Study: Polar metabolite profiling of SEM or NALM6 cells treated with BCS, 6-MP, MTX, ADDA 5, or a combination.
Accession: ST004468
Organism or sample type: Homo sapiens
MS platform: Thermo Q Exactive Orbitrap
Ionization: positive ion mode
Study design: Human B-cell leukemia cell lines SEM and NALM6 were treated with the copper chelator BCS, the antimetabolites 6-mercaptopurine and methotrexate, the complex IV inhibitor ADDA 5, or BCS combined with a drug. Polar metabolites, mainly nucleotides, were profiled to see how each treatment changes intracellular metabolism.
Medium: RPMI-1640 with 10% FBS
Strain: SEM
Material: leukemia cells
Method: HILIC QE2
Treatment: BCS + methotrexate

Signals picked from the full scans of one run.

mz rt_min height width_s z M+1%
158.081 3.94 1.3e5 13 - -
254.066 3.94 1.2e5 17 - -
531.145 3.94 1.2e5 17 - -
445.945 3.96 8.7e5 66 - -
190.071 3.96 2.1e5 30 - -
455.121 3.96 1.9e5 25 - -
256.129 3.96 1.3e5 9 - -
502.244 3.96 1.2e5 20 - -
238.082 3.96 1.2e5 9 - -
84.508 3.96 1.1e5 10 - -
212.165 3.96 1.0e5 12 - -
246.060 3.99 7.3e5 42 - -
359.054 3.99 6.5e5 23 - -
140.034 3.99 3.6e5 16 - -
188.092 3.99 3.6e5 67 - -
176.092 3.99 2.9e5 39 - -
233.113 3.99 2.4e5 42 - -
242.066 3.99 2.4e5 35 - -
170.096 3.99 2.1e5 92 - -
88.021 3.99 1.9e5 58 - -
200.184 3.99 1.5e5 200 - -
336.325 3.99 1.4e5 22 - -
398.118 3.99 1.2e5 13 - -
154.050 4.01 7.1e5 25 - -
411.944 4.01 7.0e5 65 - -
226.118 4.01 2.6e5 30 - -
214.119 4.01 2.5e5 53 - -
316.113 4.01 1.4e5 16 - -
206.083 4.01 1.3e5 22 - -
193.061 4.01 1.3e5 16 - -
358.368 4.01 1.2e5 26 - -
721.505 4.01 1.2e5 17 - -
252.107 4.03 5.1e5 22 - -
445.936 4.03 3.9e5 14 - -
320.097 4.03 1.5e5 20 - -
444.125 4.03 1.1e5 13 - -
537.192 4.03 1.0e5 10 - -
138.055 4.06 6.2e5 26 - -
81.045 4.06 2.6e5 29 - -
388.087 4.06 2.2e5 25 - -
178.050 4.06 2.0e5 39 - -
532.014 4.06 1.9e5 51 - -
241.099 4.06 1.2e5 19 - -
770.563 4.06 1.1e5 13 - -
86.060 4.08 5.9e5 26 - -
270.096 4.08 3.8e5 20 - -
168.089 4.08 2.6e5 9 - -
257.099 4.08 2.6e5 45 - -
99.055 4.08 1.5e5 14 - -
416.100 4.08 1.5e5 14 - -
121.040 4.08 1.5e5 9 - -
187.108 4.08 1.3e5 33 - -
297.134 4.08 1.1e5 51 - -
258.074 4.11 9.9e5 61 - -
214.090 4.11 9.9e5 69 - -
111.493 4.11 2.3e5 69 - -
175.079 4.11 1.5e5 29 - -
224.055 4.11 1.2e5 14 - -
290.058 4.11 1.2e5 16 - -
84.508 4.11 1.1e5 17 - -
147.080 4.11 1.0e5 39 - -
184.072 4.13 8.9e5 19 - -
412.936 4.13 6.1e5 49 - -
150.112 4.13 2.1e5 27 - -
450.972 4.13 1.6e5 29 - -
350.156 4.13 1.4e5 29 - -
274.092 4.13 1.3e5 10 - -
157.097 4.15 9.5e5 30 - -
445.952 4.15 7.7e5 16 - -
842.950 4.15 4.1e5 33 - -
155.045 4.15 3.0e5 59 - -
259.129 4.15 1.6e5 56 - -
319.038 4.15 1.5e5 16 - -
242.114 4.15 1.3e5 19 - -
491.982 4.18 3.4e5 69 - -
817.932 4.18 2.1e5 172 - -
173.056 4.18 1.7e5 16 - -
356.108 4.18 1.6e5 65 - -
362.156 4.18 1.2e5 75 - -
90.108 4.18 1.2e5 16 - -
164.055 4.20 4.1e5 19 - -
720.588 4.20 1.0e5 12 - -
841.948 4.23 1.1e6 62 - -
215.066 4.23 7.9e5 48 - -
146.045 4.23 3.9e5 14 - -
191.164 4.23 1.6e5 30 - -
202.082 4.23 1.4e5 7 - -
266.066 4.23 1.2e5 32 - -
137.065 4.25 9.9e5 17 - -
303.071 4.25 5.1e5 26 - -
112.039 4.25 4.9e5 29 - -
414.028 4.25 3.5e5 20 - -
237.087 4.25 3.5e5 22 - -
187.080 4.25 1.5e5 26 - -
446.227 4.25 1.4e5 55 - -
89.060 4.25 1.4e5 46 - -
127.050 4.25 1.3e5 20 - -
167.034 4.25 1.2e5 35 - -
257.091 4.28 1.1e6 45 - -
446.010 4.28 8.7e5 65 - -
257.058 4.28 5.0e5 59 - -
445.936 4.28 3.5e5 13 - -
187.071 4.28 3.2e5 32 - -
137.059 4.28 3.2e5 16 - -
449.980 4.28 2.5e5 43 - -
256.968 4.28 2.0e5 51 - -
152.090 4.28 1.8e5 61 - -
540.038 4.28 1.4e5 22 - -
281.140 4.28 1.2e5 36 - -
185.096 4.28 1.1e5 16 - -
258.061 4.30 3.5e5 48 - -
843.945 4.30 3.3e5 65 - -
417.997 4.30 1.9e5 17 - -
107.060 4.30 1.7e5 46 - -
224.103 4.30 1.7e5 43 - -
101.071 4.30 1.6e5 17 - -
449.031 4.30 1.5e5 16 - -
90.108 4.30 1.5e5 22 - -
303.118 4.30 1.2e5 13 - -
298.111 4.30 1.1e5 20 - -
90.547 4.30 1.0e5 46 - -
285.053 4.32 4.8e5 25 - -
127.032 4.32 2.9e5 23 - -
257.185 4.32 1.9e5 56 - -
167.045 4.32 1.7e5 25 - -
256.965 4.32 1.5e5 27 - -
474.010 4.32 1.5e5 55 - -
164.143 4.32 1.5e5 94 - -
133.076 4.35 9.6e5 58 - -
502.004 4.35 1.4e5 14 - -
374.127 4.35 1.4e5 26 - -
144.079 4.35 1.2e5 19 - -
284.294 4.35 1.1e5 29 - -
240.069 4.37 5.4e5 6 - -
251.103 4.37 1.4e5 42 - -
312.115 4.37 1.3e5 65 - -
430.947 4.37 1.1e5 16 - -
217.082 4.40 6.9e5 20 - -
74.060 4.40 5.5e5 20 - -
268.092 4.40 4.6e5 52 - -
794.604 4.40 1.3e5 27 - -
164.082 4.40 1.0e5 17 - -
257.062 4.42 1.2e6 59 - -
257.065 4.42 1.0e6 61 - -
199.071 4.42 5.8e5 25 - -
286.092 4.42 5.3e5 39 - -
257.054 4.42 2.6e5 26 - -
126.074 4.42 1.8e5 62 - -
257.188 4.42 1.5e5 19 - -
444.125 4.42 1.4e5 53 - -
181.061 4.42 1.1e5 30 - -
156.065 4.44 1.1e6 107 1 12
129.104 4.44 4.7e5 6 - -
281.098 4.44 3.1e5 14 - -
202.107 4.44 2.3e5 64 - -
365.090 4.44 1.8e5 36 - -
252.098 4.44 1.8e5 19 - -
137.035 4.44 1.6e5 19 - -
191.066 4.44 1.5e5 10 - -
143.154 4.44 1.3e5 27 - -
209.154 4.44 1.0e5 13 - -
201.051 4.47 3.9e5 12 - -
304.113 4.47 1.9e5 38 - -
199.983 4.47 1.5e5 65 - -
184.097 4.47 1.3e5 27 - -
290.240 4.47 1.3e5 6 - -
193.159 4.47 1.2e5 17 - -
869.942 4.47 1.1e5 36 - -
413.943 4.47 1.1e5 19 - -
259.092 4.49 6.6e5 30 - -
234.097 4.49 3.4e5 71 - -
212.164 4.49 1.2e5 39 - -
327.118 4.52 6.4e5 40 1 17
355.004 4.52 2.0e5 17 - -
118.082 4.52 1.0e5 12 - -
257.091 4.54 7.6e5 17 - -
120.081 4.54 6.9e5 7 - -
241.082 4.54 6.1e5 26 - -
288.090 4.54 3.9e5 56 - -
446.003 4.54 3.9e5 16 - -
128.034 4.54 2.6e5 16 - -
537.192 4.54 1.5e5 12 - -
267.061 4.54 1.4e5 53 - -
420.318 4.54 1.3e5 215 - -
744.553 4.54 1.1e5 14 - -
203.055 4.56 4.8e5 33 - -
272.076 4.56 3.5e5 35 - -
129.066 4.56 3.4e5 20 - -
335.006 4.56 1.7e5 17 - -
323.087 4.56 1.4e5 13 - -
299.087 4.56 1.2e5 42 - -
117.102 4.56 1.1e5 29 - -
241.155 4.59 3.9e5 29 - -
146.081 4.59 2.1e5 42 - -
254.066 4.59 1.5e5 48 - -
221.055 4.59 1.2e5 20 - -
358.368 4.59 1.2e5 23 - -
362.080 4.61 4.7e5 26 - -
403.005 4.61 1.7e5 35 - -
199.144 4.61 1.1e5 14 - -
278.086 4.64 1.3e6 19 1 11
245.113 4.64 4.9e5 38 - -
113.023 4.64 1.5e5 25 - -
257.099 4.64 1.4e5 7 - -
119.090 4.64 1.3e5 38 - -
392.090 4.64 1.3e5 30 - -
227.066 4.64 1.2e5 13 - -
752.556 4.64 1.1e5 12 - -
243.050 4.64 1.1e5 6 - -
245.095 4.66 2.0e5 36 - -
298.103 4.66 1.9e5 81 - -
290.240 4.66 1.3e5 35 - -
797.622 4.66 1.0e5 7 - -
329.004 4.66 1.0e5 42 - -
229.154 4.66 1.0e5 23 - -
158.045 4.68 9.8e5 13 - -
148.087 4.68 2.0e5 22 - -
146.117 4.68 1.5e5 14 - -
284.076 4.68 1.4e5 20 - -
214.083 4.68 1.1e5 16 - -
90.547 4.68 1.0e5 13 - -
414.028 4.71 3.7e5 7 - -
90.108 4.71 2.1e5 23 - -
334.112 4.71 1.2e5 23 - -
162.055 4.71 1.0e5 10 - -
576.004 4.73 6.6e5 25 1 31
367.059 4.73 2.1e5 78 - -
396.961 4.73 2.0e5 23 - -
229.199 4.73 1.5e5 52 - -
288.071 4.73 1.1e5 26 - -
354.336 4.73 1.1e5 13 - -
380.984 4.73 1.0e5 14 - -
274.103 4.76 2.9e5 56 - -
191.164 4.76 1.8e5 43 - -
271.045 4.76 1.5e5 22 - -
294.115 4.76 1.2e5 9 - -
180.065 4.78 1.2e6 19 - -
196.108 4.78 2.1e5 12 - -
274.092 4.78 1.7e5 43 - -
209.092 4.78 1.1e5 39 - -
149.064 4.80 7.6e5 51 - -
445.952 4.80 2.3e5 9 - -
174.057 4.80 1.8e5 32 - -
212.103 4.83 3.7e5 17 - -
140.070 4.83 1.5e5 43 - -
413.782 4.83 1.4e5 39 - -
604.057 4.83 1.2e5 17 - -
91.054 4.83 1.2e5 26 - -
370.123 4.83 1.1e5 36 - -
198.076 4.85 2.0e5 26 - -
414.059 4.85 1.1e5 16 - -
129.107 4.88 3.0e5 7 - -
132.065 4.88 1.1e5 52 - -
184.060 4.90 1.2e6 26 1 10
187.180 4.90 4.5e5 17 - -
166.050 4.90 4.4e5 42 - -
184.006 4.90 1.9e5 114 - -
187.108 4.90 1.6e5 38 - -
140.082 4.90 1.4e5 36 - -
572.084 4.90 1.2e5 22 - -
227.066 4.90 1.1e5 30 - -
111.081 4.93 8.6e5 20 - -
158.090 4.93 3.4e5 17 - -
152.108 4.93 2.8e5 16 - -
103.054 4.93 2.7e5 20 - -
536.166 4.93 1.2e5 62 - -
171.103 4.93 1.2e5 19 - -
118.065 4.95 4.9e5 23 - -
222.097 4.95 3.4e5 13 - -
140.079 4.95 2.4e5 19 - -
149.060 4.95 1.9e5 20 - -
131.049 4.95 1.7e5 17 - -
85.028 4.95 1.4e5 32 - -
124.085 4.97 6.3e5 19 - -
150.065 4.97 1.9e5 40 - -
199.116 4.97 1.9e5 25 - -
125.097 4.97 1.7e5 16 - -
154.097 4.97 1.3e5 29 - -
217.140 4.97 1.2e5 13 - -
109.074 4.97 1.1e5 10 - -
191.027 4.97 1.0e5 13 - -
178.118 4.97 1.0e5 20 - -
124.087 5.00 8.8e5 7 - -
244.081 5.00 5.0e5 56 - -
114.073 5.00 1.3e5 23 - -
190.086 5.00 1.2e5 16 - -
205.071 5.00 1.2e5 17 - -
129.110 5.02 1.6e5 17 - -
234.060 5.02 1.3e5 13 - -
344.096 5.02 1.1e5 33 - -
216.086 5.05 4.9e5 23 - -
129.107 5.05 3.7e5 16 - -
185.056 5.05 2.7e5 27 - -
150.055 5.07 8.1e5 19 1 10
83.060 5.07 7.2e5 20 - -
273.119 5.07 4.3e5 27 - -
352.016 5.07 1.4e5 22 - -
284.294 5.07 1.0e5 48 - -
124.063 5.09 8.1e5 22 1 9
122.060 5.09 3.4e5 20 - -
187.071 5.09 3.0e5 26 - -
182.045 5.09 2.8e5 26 - -
142.063 5.09 2.0e5 19 - -
544.033 5.12 9.7e5 55 1 25
173.038 5.12 5.2e5 19 - -
291.118 5.12 2.0e5 20 - -
149.059 5.12 1.1e5 10 - -
103.039 5.19 2.1e5 42 - -
281.139 5.19 1.2e5 45 - -
413.910 5.19 1.0e5 17 - -
89.997 5.21 9.8e5 53 - -
243.061 5.21 7.3e5 97 - -
137.071 5.21 7.1e5 64 - -
124.039 5.21 2.3e5 19 - -
413.943 5.21 1.6e5 13 - -
316.102 5.21 1.3e5 133 - -
546.028 5.21 1.1e5 29 - -
225.087 5.24 9.4e5 20 1 11
83.060 5.24 7.1e5 10 - -
79.021 5.26 7.8e5 32 - -
205.090 5.26 2.7e5 26 - -
92.110 5.29 1.2e6 7 - -
414.050 5.29 3.2e5 12 - -
378.075 5.29 2.4e5 22 - -
413.952 5.29 2.2e5 9 - -
336.092 5.29 2.1e5 26 - -
244.064 5.29 1.3e5 74 - -
156.085 5.31 1.6e5 30 - -
104.070 5.34 6.0e5 9 - -
413.960 5.34 3.3e5 49 - -
174.089 5.34 1.7e5 16 - -
200.176 5.36 1.8e5 16 - -
294.116 5.36 1.1e5 12 - -
379.972 5.38 7.7e5 77 - -
89.071 5.38 1.0e5 20 - -
117.102 5.38 9.9e4 32 - -
414.224 5.41 2.1e5 20 - -
163.112 5.41 1.1e5 27 - -
130.159 5.43 6.7e5 16 - -
810.006 5.43 3.4e5 43 - -
414.979 5.43 2.2e5 30 - -
810.055 5.43 1.9e5 46 - -
329.004 5.43 1.0e5 22 - -
528.074 5.46 4.9e5 19 1 23
87.100 5.46 4.5e5 17 - -
89.995 5.46 3.8e5 14 - -
413.780 5.46 2.0e5 30 - -
154.061 5.46 1.1e5 22 - -
173.128 5.46 1.0e5 22 - -
89.997 5.48 1.1e6 14 - -
138.116 5.48 6.0e5 20 - -
414.042 5.48 5.6e5 84 - -
810.037 5.48 2.1e5 42 - -
138.122 5.48 1.5e5 20 - -
414.034 5.50 1.1e6 87 - -
397.981 5.50 1.3e5 9 - -
188.055 5.53 6.4e5 20 - -
255.043 5.53 1.9e5 9 - -
205.126 5.53 1.7e5 20 - -
352.017 5.53 1.5e5 9 - -
267.097 5.53 1.4e5 35 - -
170.045 5.53 1.2e5 52 - -
132.106 5.53 1.0e5 12 - -
238.082 5.55 2.7e5 23 - -
414.066 5.55 1.5e5 13 - -
211.071 5.58 4.3e5 20 - -
350.985 5.58 2.1e5 46 - -
128.045 5.58 1.0e5 23 - -
418.008 5.60 4.0e5 51 - -
89.997 5.62 1.2e6 7 - -
813.974 5.62 6.6e5 88 - -
103.500 5.62 3.2e5 88 - -
90.218 5.62 1.3e5 49 - -
90.108 5.65 3.5e5 68 - -
163.071 5.65 1.0e5 14 - -
413.968 5.67 5.4e5 71 - -
285.107 5.67 4.7e5 46 - -
417.996 5.70 3.4e5 84 - -
414.979 5.70 2.4e5 20 - -
414.985 5.70 1.7e5 16 - -
276.071 5.75 7.2e5 27 1 14
380.963 5.75 5.6e5 64 - -
128.065 5.75 1.6e5 20 - -
89.997 5.77 1.1e6 12 - -
396.979 5.77 5.2e5 48 - -
286.055 5.77 4.5e5 17 - -
89.995 5.77 3.9e5 13 - -
127.050 5.77 3.4e5 16 - -
814.973 5.77 1.7e5 62 - -
398.976 5.79 4.9e5 13 - -
286.103 5.79 4.2e5 74 - -
140.034 5.79 3.8e5 22 - -
340.113 5.79 3.7e5 70 - -
146.980 5.79 3.2e5 109 - -
309.126 5.79 2.6e5 12 - -
316.066 5.79 1.9e5 17 - -
112.050 5.79 1.9e5 22 - -
403.005 5.79 1.8e5 14 - -
217.097 5.79 1.4e5 25 - -
356.108 5.79 1.2e5 19 - -
